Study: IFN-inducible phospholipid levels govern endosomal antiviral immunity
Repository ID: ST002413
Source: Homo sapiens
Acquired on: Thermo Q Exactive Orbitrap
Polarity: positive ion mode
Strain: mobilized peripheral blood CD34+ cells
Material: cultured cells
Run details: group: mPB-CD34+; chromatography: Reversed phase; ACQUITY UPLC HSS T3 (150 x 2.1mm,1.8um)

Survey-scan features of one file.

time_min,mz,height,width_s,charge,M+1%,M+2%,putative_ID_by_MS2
0.95,179.0404,5.2e5,3,-,-,-,
0.95,177.0434,5.0e5,3,-,-,-,
0.95,285.0466,4.7e5,3,-,-,-,
0.95,1196.0870,4.3e5,3,-,-,-,
0.95,552.0594,3.2e5,3,-,-,-,
0.95,389.0560,3.0e5,3,-,-,-,
0.95,287.0436,2.8e5,3,-,-,-,
0.95,1190.0954,2.8e5,3,-,-,-,
0.95,283.0496,2.7e5,3,-,-,-,
0.95,554.0564,2.6e5,3,1,50,-,
0.95,218.9429,1.7e5,2,-,-,-,
0.95,181.0374,1.6e5,3,-,-,-,
0.95,607.0588,1.3e5,3,-,-,-,
0.95,262.9066,7.5e6,3,-,-,-,
0.97,164.9299,2.8e7,3,-,-,-,
0.97,142.9480,9.0e6,3,-,-,-,
0.97,222.8884,5.9e6,3,-,-,-,
0.97,280.8470,5.4e6,3,-,-,-,
0.97,196.8649,5.1e6,3,-,-,-,
0.97,338.8056,4.6e6,3,-,-,-,
0.97,282.8440,3.4e6,3,-,-,-,
0.97,284.8885,2.5e6,3,-,-,-,
0.97,224.8854,2.0e6,3,-,-,-,
0.97,342.8471,1.7e6,3,-,-,-,
0.97,302.1960,3.1e5,3,-,-,-,
0.98,220.9093,8.3e6,2,-,-,-,
0.98,222.9063,5.3e6,2,-,-,-,
0.98,420.8263,3.8e6,3,-,-,-,
0.98,302.8288,2.6e6,3,-,-,-,
0.98,502.8285,2.5e6,3,-,-,-,
0.98,304.8259,1.7e6,3,-,-,-,
0.98,560.7881,1.5e6,3,-,-,-,
0.98,504.8268,1.1e6,3,-,-,-,
0.98,246.8674,1.1e6,4,-,-,-,
1.00,244.9537,5.1e7,3,1,4,31,
1.00,466.9185,1.1e7,3,1,10,68,
1.00,384.9152,6.9e6,3,-,-,-,
1.00,442.8738,4.4e6,3,-,-,-,
1.00,386.9122,4.2e6,3,-,-,-,
1.00,444.8706,4.0e6,3,-,-,-,
1.00,524.8772,3.4e6,3,-,-,-,
1.00,606.8800,3.3e6,3,-,-,-,
1.00,526.8740,3.2e6,3,-,-,-,
1.00,608.8775,3.0e6,3,-,-,-,
1.00,326.8733,3.0e6,3,-,-,-,
1.00,302.9123,2.7e6,3,-,-,-,
1.00,688.8828,2.6e6,3,-,-,-,
1.00,690.8803,2.6e6,3,-,-,-,
1.00,772.8834,2.3e6,3,-,-,-,
1.00,304.9093,1.8e6,3,-,-,-,
1.00,162.9507,1.8e6,3,-,-,-,
1.00,468.8978,1.6e6,3,-,-,-,
1.00,230.9381,1.2e6,3,-,-,-,
1.00,470.9128,9.9e5,3,-,-,-,
1.00,328.8703,8.8e5,3,-,-,-,
1.00,232.9352,4.2e5,3,-,-,-,
1.00,490.9628,2.8e7,4,1,11,30,
1.00,408.9597,2.6e7,4,1,10,31,
1.00,630.9243,7.9e6,3,1,17,54,
1.00,548.9215,7.8e6,3,-,-,-,
1.00,326.9567,7.3e6,4,1,6,33,
1.00,712.9271,5.9e6,3,1,28,67,
1.00,794.9298,5.1e6,4,1,25,66,
1.00,550.9187,5.0e6,3,-,-,-,
1.00,876.9325,3.4e6,4,1,36,69,
1.00,260.9277,3.2e6,6,-,-,-,
1.00,770.8856,2.5e6,3,-,-,-,
1.00,958.9357,2.3e6,3,-,-,-,
1.00,852.8883,2.0e6,3,-,-,-,
1.00,476.9473,1.9e6,4,-,-,-,
1.00,558.9500,1.7e6,4,-,-,-,
1.00,724.9509,1.4e6,3,-,-,-,
1.00,394.9441,1.4e6,4,-,-,-,
1.00,642.9480,1.4e6,3,-,-,-,
1.00,262.9250,1.3e6,5,-,-,-,
1.00,1040.9379,1.2e6,3,-,-,-,
1.00,684.9470,1.2e6,2,-,-,-,
1.00,550.9002,9.6e5,4,-,-,-,
1.00,482.8925,8.9e5,3,-,-,-,
1.00,478.9441,6.5e5,4,-,-,-,
1.00,502.9430,6.1e5,4,-,-,-,
1.00,342.9306,5.8e5,4,-,-,-,
1.02,572.9658,1.9e7,6,1,13,33,
1.02,654.9686,1.7e7,6,1,20,29,
1.02,736.9714,1.4e7,6,1,21,32,
1.02,818.9741,1.2e7,4,1,26,32,
1.02,506.9368,2.6e6,6,-,-,-,
1.02,424.9335,2.4e6,6,-,-,-,
1.02,695.9682,1.6e6,3,-,-,-,
1.02,640.9531,1.6e6,6,-,-,-,
1.02,722.9562,1.5e6,5,-,-,-,
1.02,804.9591,1.4e6,4,1,26,73,
1.02,960.9346,1.3e6,3,-,-,-,
1.02,584.9471,1.2e6,5,-,-,-,
1.02,613.9666,1.2e6,3,-,-,-,
1.02,625.9484,1.2e6,4,-,-,-,
1.02,886.9615,1.1e6,5,-,-,-,
1.02,777.9730,1.0e6,3,-,-,-,
1.02,778.9701,8.6e5,3,-,-,-,
1.02,741.9850,8.6e5,4,-,-,-,
1.02,1042.9375,8.5e5,3,-,-,-,
1.02,426.9310,8.5e5,4,-,-,-,
1.02,888.9571,8.1e5,4,-,-,-,
1.02,789.9535,7.1e5,4,-,-,-,
1.02,1122.9434,6.5e5,3,-,-,-,
1.02,970.9612,6.0e5,5,-,-,-,
1.02,688.9611,5.2e5,4,-,-,-,
1.02,892.9063,5.1e5,3,-,-,-,
1.02,655.4701,5.0e5,3,-,-,-,
1.02,819.4755,4.7e5,3,-,-,-,
1.02,1052.9690,4.2e5,4,-,-,-,
1.02,269.0217,3.4e5,9,-,-,-,
1.03,900.9772,8.2e6,4,1,27,33,
1.03,982.9803,4.9e6,4,1,34,31,
1.03,1064.9838,2.8e6,4,1,39,40,
1.03,720.0144,2.5e6,4,2,45,-,
1.03,789.9948,2.3e6,4,-,-,-,
1.03,707.9918,2.2e6,4,1,48,-,
1.03,588.9400,2.0e6,5,-,-,-,
1.03,670.9428,1.8e6,5,-,-,-,
1.03,834.9483,1.7e6,5,-,-,-,
1.03,752.9454,1.7e6,5,-,-,-,
1.03,871.9977,1.7e6,4,-,-,-,
1.03,625.9885,1.6e6,4,1,39,-,
1.03,638.0106,1.5e6,4,-,-,-,
1.03,1146.9873,1.4e6,4,1,44,46,
1.03,916.9508,1.2e6,4,-,-,-,
1.03,543.9449,1.1e6,3,-,-,-,
1.03,508.9342,9.4e5,5,-,-,-,
1.03,838.9836,8.9e5,3,-,-,-,
1.03,884.5215,8.7e5,5,-,-,-,
1.03,797.9818,8.5e5,3,1,71,-,
1.03,1228.9893,8.3e5,4,-,-,-,
1.03,590.9390,8.0e5,5,-,-,-,
1.03,666.9490,7.8e5,5,-,-,-,
1.03,879.9851,7.3e5,3,-,-,-,
1.03,998.9542,7.1e5,4,-,-,-,
1.03,968.9637,7.0e5,4,-,-,-,
1.03,782.9856,6.9e5,3,-,-,-,
1.03,905.9912,6.8e5,3,-,-,-,
1.03,785.9586,6.8e5,3,-,-,-,
1.03,966.5252,6.8e5,5,-,-,-,
1.03,748.9526,6.6e5,3,-,-,-,
1.03,674.9770,6.5e5,3,-,-,-,
1.03,1077.0106,6.3e5,3,-,-,-,
1.03,961.9880,6.2e5,3,-,-,-,
1.03,1050.9685,6.2e5,4,-,-,-,
1.03,707.9507,6.0e5,5,-,-,-,
1.03,918.9458,5.9e5,5,-,-,-,
1.03,823.9877,5.7e5,5,-,-,-,
1.03,672.9439,5.3e5,3,-,-,-,
1.03,920.9865,5.2e5,3,-,-,-,
1.03,987.9955,5.2e5,3,-,-,-,
1.03,871.9556,4.7e5,3,-,-,-,
1.03,543.9864,3.3e5,3,-,-,-,
1.04,433.0041,1.4e8,6,1,11,2,
1.04,515.0072,1.3e8,6,1,14,3,
1.04,597.0100,7.8e7,6,1,16,4,
1.04,679.0127,5.7e7,6,1,18,5,
1.04,761.0156,4.1e7,6,1,20,5,
1.04,843.0184,3.2e7,6,1,22,6,
1.04,925.0215,1.8e7,6,1,24,7,
1.04,1007.0246,1.3e7,6,1,25,7,
1.04,500.9915,9.7e6,8,1,13,-,
1.04,418.9884,8.1e6,8,1,10,-,
1.04,582.9946,7.3e6,8,1,14,11,
1.04,1089.0282,6.2e6,6,1,26,8,
1.04,664.9974,5.8e6,8,1,18,33,
1.04,829.0029,4.5e6,6,1,19,47,
1.04,747.0000,4.4e6,6,1,21,54,
1.04,940.9954,3.0e6,5,-,-,-,
1.04,1171.0313,2.8e6,6,1,33,-,
1.04,802.0170,2.8e6,4,-,-,-,
1.04,993.0088,2.2e6,6,1,26,-,
1.04,637.9700,2.0e6,6,-,-,-,
1.04,1022.9986,1.8e6,5,-,-,-,
1.04,884.0196,1.8e6,4,-,-,-,
1.04,1253.0357,1.5e6,5,-,-,-,
1.04,966.0233,1.4e6,3,-,-,-,
1.04,728.0009,1.2e6,3,-,-,-,
1.04,769.0024,1.2e6,5,-,-,-,
1.04,1075.0125,1.2e6,5,-,-,-,
1.04,802.5186,1.1e6,5,-,-,-,
1.04,719.9727,1.1e6,6,-,-,-,
1.04,851.0058,1.1e6,5,-,-,-,
1.04,761.5172,9.8e5,3,-,-,-,
1.04,843.5203,9.8e5,4,-,-,-,
1.04,877.0100,9.8e5,5,-,-,-,
1.04,754.0081,8.9e5,5,-,-,-,
1.04,1048.0281,8.8e5,3,-,-,-,
1.04,892.0069,8.5e5,3,2,57,-,
1.04,687.0004,8.4e5,3,-,-,-,
1.04,918.0134,7.8e5,5,-,-,-,
1.04,933.0086,7.3e5,5,-,-,-,
1.04,974.0110,7.1e5,4,-,-,-,
1.04,1036.0066,6.9e5,3,-,-,-,
1.04,925.5232,6.7e5,5,-,-,-,
1.04,1157.0165,6.1e5,5,-,-,-,
1.04,1335.0383,6.0e5,5,-,-,-,
1.04,672.0046,5.6e5,5,-,-,-,
1.04,810.5060,5.5e5,4,-,-,-,
1.04,926.9803,5.5e5,5,-,-,-,
1.04,1007.5270,5.3e5,3,-,-,-,
1.04,1048.5285,4.8e5,3,-,-,-,
1.04,754.5089,3.8e5,4,-,-,-,
1.04,1056.0159,3.7e5,3,-,-,-,
1.04,1028.9967,3.4e5,4,-,-,-,
1.04,836.5115,3.2e5,4,-,-,-,
1.05,268.9980,3.0e8,9,1,7,1,
1.05,351.0010,7.0e7,8,1,10,2,
1.05,530.9811,1.6e7,6,1,15,8,
1.05,254.9824,1.1e7,9,1,6,-,
1.05,612.9839,9.6e6,6,1,17,8,
1.05,694.9866,6.7e6,6,1,17,9,
1.05,776.9894,5.3e6,6,1,17,8,
1.05,858.9923,4.5e6,6,1,19,10,
1.05,911.0059,2.7e6,6,1,23,52,
1.05,555.9669,2.4e6,6,-,-,-,
1.05,172.9796,1.5e6,9,-,-,-,
1.05,810.0042,1.2e6,5,-,-,-,
1.05,1105.0015,1.1e6,5,1,37,-,
1.05,434.9623,1.1e6,8,-,-,-,
1.05,795.0076,1.0e6,5,-,-,-,
1.05,231.6101,1.0e6,9,-,-,-,
1.05,473.9640,8.5e5,6,-,-,-,
1.05,628.9575,8.2e5,5,-,-,-,
1.05,836.0093,7.6e5,5,-,-,-,
1.05,645.9564,7.2e5,5,-,-,-,
1.05,959.0145,6.7e5,5,-,-,-,
1.05,713.0068,6.6e5,5,2,43,-,
1.05,801.9761,6.5e5,5,-,-,-,
1.05,556.4692,6.0e5,5,-,-,-,
1.05,127.6926,5.9e5,8,-,-,-,
1.05,1187.0061,5.7e5,5,-,-,-,
1.05,638.4708,5.3e5,4,-,-,-,
1.05,597.4695,5.2e5,5,-,-,-,
1.05,1130.0321,5.0e5,5,-,-,-,
1.05,638.5129,5.0e5,3,-,-,-,
1.05,728.5025,4.8e5,3,-,-,-,
1.05,768.9614,4.4e5,5,-,-,-,
1.05,515.4672,4.4e5,5,2,56,-,
1.05,1000.0171,4.2e5,4,2,70,-,
1.05,1015.0138,4.2e5,5,-,-,-,
1.05,769.5049,4.1e5,3,-,-,-,
1.05,851.5074,4.1e5,3,-,-,-,
1.05,795.5118,4.0e5,5,-,-,-,
1.05,645.9987,3.8e5,3,-,-,-,
1.05,809.9631,3.3e5,5,-,-,-,
1.07,186.9952,9.3e7,9,1,4,1,
1.07,284.9719,2.9e7,7,1,7,7,
1.07,448.9779,1.8e7,7,1,11,7,
1.07,366.9750,1.1e7,7,1,10,6,
1.07,202.9690,6.9e6,8,1,4,7,
1.07,146.0187,4.6e6,9,-,-,-,
1.07,678.9303,2.9e6,7,1,12,-,
1.07,336.9854,2.5e6,9,-,-,-,
1.07,514.9242,2.0e6,8,-,-,-,
1.07,464.9520,1.6e6,6,-,-,-,
1.07,842.9376,1.6e6,7,-,-,-,
1.07,300.9461,1.6e6,6,-,-,-,
1.07,546.9552,1.5e6,6,1,16,33,
1.07,270.9562,1.0e6,8,-,-,-,
1.07,598.9681,9.6e5,6,-,-,-,
1.07,382.9488,9.1e5,6,-,-,-,
1.07,228.0217,8.7e5,6,-,-,-,
1.07,563.9542,8.3e5,5,-,-,-,
1.07,604.9557,7.8e5,5,-,-,-,
1.07,710.9604,6.8e5,3,-,-,-,
1.07,844.9771,6.7e5,6,-,-,-,
1.07,686.9569,5.9e5,5,-,-,-,
1.07,727.9604,5.8e5,5,-,-,-,
1.07,218.9430,5.3e5,5,-,-,-,
1.07,792.9649,5.1e5,5,-,-,-,
1.07,352.9594,4.7e5,5,-,-,-,
1.07,630.9610,4.6e5,6,-,-,-,
1.07,720.4749,4.3e5,4,-,-,-,
1.07,522.9528,4.1e5,6,-,-,-,
1.07,589.9615,3.9e5,6,-,-,-,
1.07,874.9658,3.7e5,3,-,-,-,
1.07,1008.9824,3.4e5,3,-,-,-,
1.07,959.5165,3.3e5,3,-,-,-,
1.07,712.9623,3.2e5,5,-,-,-,
1.07,466.9514,2.4e5,4,-,-,-,
1.08,596.9281,2.8e6,8,-,-,-,
1.08,574.9443,2.4e6,8,-,-,-,
1.08,680.9719,8.2e5,5,-,-,-,
1.08,762.9720,6.3e5,6,-,-,-,
1.08,136.9400,5.0e5,5,-,-,-,
1.08,694.9046,4.4e5,5,-,-,-,
1.10,350.9178,6.7e6,9,1,5,2,
1.10,492.9419,3.3e6,8,-,-,-,
1.10,328.9358,3.2e6,9,-,-,-,
1.10,432.9210,2.4e6,9,-,-,-,
1.10,410.9389,1.4e6,6,-,-,-,
1.10,366.8917,1.1e6,7,-,-,-,
1.10,656.9456,7.5e5,3,-,-,-,
1.10,784.9774,6.9e5,6,-,-,-,
1.10,508.9159,5.4e5,5,-,-,-,
1.10,530.8978,4.3e5,5,-,-,-,
1.10,582.9120,3.7e5,3,-,-,-,
1.10,426.9139,2.3e5,5,-,-,-,
1.10,268.9151,5.7e6,11,-,-,-,
1.10,246.9329,3.0e6,11,-,-,-,
1.10,186.9118,2.2e6,11,-,-,-,
1.10,538.9685,1.3e6,6,1,13,-,
1.10,456.9653,1.3e6,6,-,-,-,
1.10,620.9712,9.6e5,6,-,-,-,
1.10,702.9737,7.7e5,7,-,-,-,
1.10,344.9100,4.9e5,6,-,-,-,
1.10,204.9223,4.4e5,12,-,-,-,
1.10,664.9145,3.3e5,6,-,-,-,
1.10,336.9018,2.9e5,5,-,-,-,
1.10,948.9830,2.8e5,3,-,-,-,
1.10,552.8793,2.6e5,5,-,-,-,
1.10,344.9843,2.3e5,7,-,-,-,
1.10,910.9259,1.8e5,3,-,-,-,
1.10,205.9566,1.8e5,3,-,-,-,
1.10,254.8989,1.2e5,5,-,-,-,
1.10,240.9672,1.1e5,5,-,-,-,
1.12,292.9593,2.5e6,5,1,5,-,
1.12,374.9624,1.3e6,5,-,-,-,
1.12,284.8886,1.3e6,6,-,-,-,
1.12,180.9038,1.3e6,8,-,-,-,
1.12,388.8733,5.5e5,5,-,-,-,
1.12,470.8768,4.0e5,5,-,-,-,
1.12,613.0050,3.1e5,5,-,-,-,
1.12,183.9745,2.9e5,6,-,-,-,
1.12,390.9364,2.2e5,4,-,-,-,
1.12,472.9969,2.0e5,4,-,-,-,
1.12,342.8474,1.6e5,5,-,-,-,
1.12,442.9496,1.4e5,5,-,-,-,
1.12,363.9546,1.3e5,5,-,-,-,
1.13,226.9877,2.2e6,5,1,4,-,
1.13,128.9535,1.3e6,6,-,-,-,
1.13,262.9068,7.6e5,6,-,-,-,
1.13,531.0017,6.0e5,5,-,-,-,
1.13,306.8706,5.2e5,5,-,-,-,
1.13,284.9930,4.4e5,5,-,-,-,
1.13,448.9987,4.3e5,5,-,-,-,
1.13,390.9937,4.2e5,5,-,-,-,
1.13,308.9332,3.5e5,6,-,-,-,
1.13,242.9617,3.1e5,5,-,-,-,
1.13,308.9908,2.8e5,5,-,-,-,
1.13,144.9274,2.8e5,5,-,-,-,
1.13,144.9847,2.7e5,5,-,-,-,
1.13,331.0139,2.6e5,5,-,-,-,
1.13,262.9816,2.2e5,8,-,-,-,
1.13,524.9527,1.8e5,5,-,-,-,
1.13,695.0097,1.7e5,3,-,-,-,
1.13,404.8474,1.5e5,5,-,-,-,
1.13,300.8629,1.3e5,4,-,-,-,
1.13,516.9868,1.3e5,4,-,-,-,
1.13,546.9762,1.1e5,3,-,-,-,
1.13,410.8555,1.0e5,4,-,-,-,
1.15,308.9073,1.6e5,4,-,-,-,
1.15,250.9492,1.4e5,4,-,-,-,
1.15,167.0079,1.4e5,5,-,-,-,
1.15,158.9220,1.2e5,7,-,-,-,
1.15,332.9522,1.0e5,4,-,-,-,
1.16,217.1048,5.4e5,5,1,9,-,
1.16,173.0784,1.1e5,5,-,-,-,
1.18,140.1047,7.1e5,10,1,6,-,
1.18,261.1310,6.9e5,4,1,10,-,
1.18,305.1572,4.7e5,4,1,14,-,
1.18,349.1835,2.4e5,4,1,17,-,
1.18,277.1049,2.2e5,4,-,-,-,
1.18,321.1313,1.7e5,4,-,-,-,
1.18,365.1574,1.6e5,4,-,-,-,
1.18,393.2095,1.4e5,4,-,-,-,
1.18,140.0682,1.3e5,5,-,-,-,
1.18,409.1836,1.1e5,4,-,-,-,
1.18,319.1367,1.0e5,4,-,-,-,
1.18,154.1204,4.9e5,8,1,8,-,
1.18,156.0421,1.5e5,11,-,-,-,
1.21,157.0837,2.3e5,4,-,-,-,
1.36,226.1803,2.6e5,4,1,14,-,
1.36,266.1729,1.7e5,4,-,-,-,
1.36,244.1909,1.5e5,4,-,-,-,
1.40,210.1351,2.5e6,4,1,10,-,
1.43,382.8661,1.6e5,38,-,-,-,
1.49,316.2121,5.6e5,4,1,18,-,C16H30NO5+
1.64,183.0783,5.8e5,5,1,18,2,
1.64,159.0419,1.2e5,5,1,5,-,
1.87,485.3590,1.6e5,5,1,30,5,
2.33,181.0286,3.3e5,248,-,-,-,
2.36,466.1759,1.3e5,5,1,25,-,
2.36,449.1492,1.1e5,5,1,20,-,
2.41,140.0020,1.0e5,265,1,4,-,
2.69,140.9859,1.6e5,332,-,-,-,
2.75,445.2338,3.6e5,4,1,27,4,
2.75,387.1805,1.3e5,4,1,25,-,
2.82,170.1541,3.4e5,128,-,-,-,
2.85,199.9992,4.9e5,356,1,7,-,
2.87,199.0014,2.9e5,328,-,-,-,
2.87,200.9968,1.2e5,326,-,-,-,
2.94,158.1541,1.6e5,5,1,9,-,
2.97,169.1701,6.2e5,45,-,-,-,
3.36,170.1541,3.4e5,15,-,-,-,
3.36,169.1701,8.1e5,24,-,-,-,
3.42,169.1701,8.0e5,4,-,-,-,
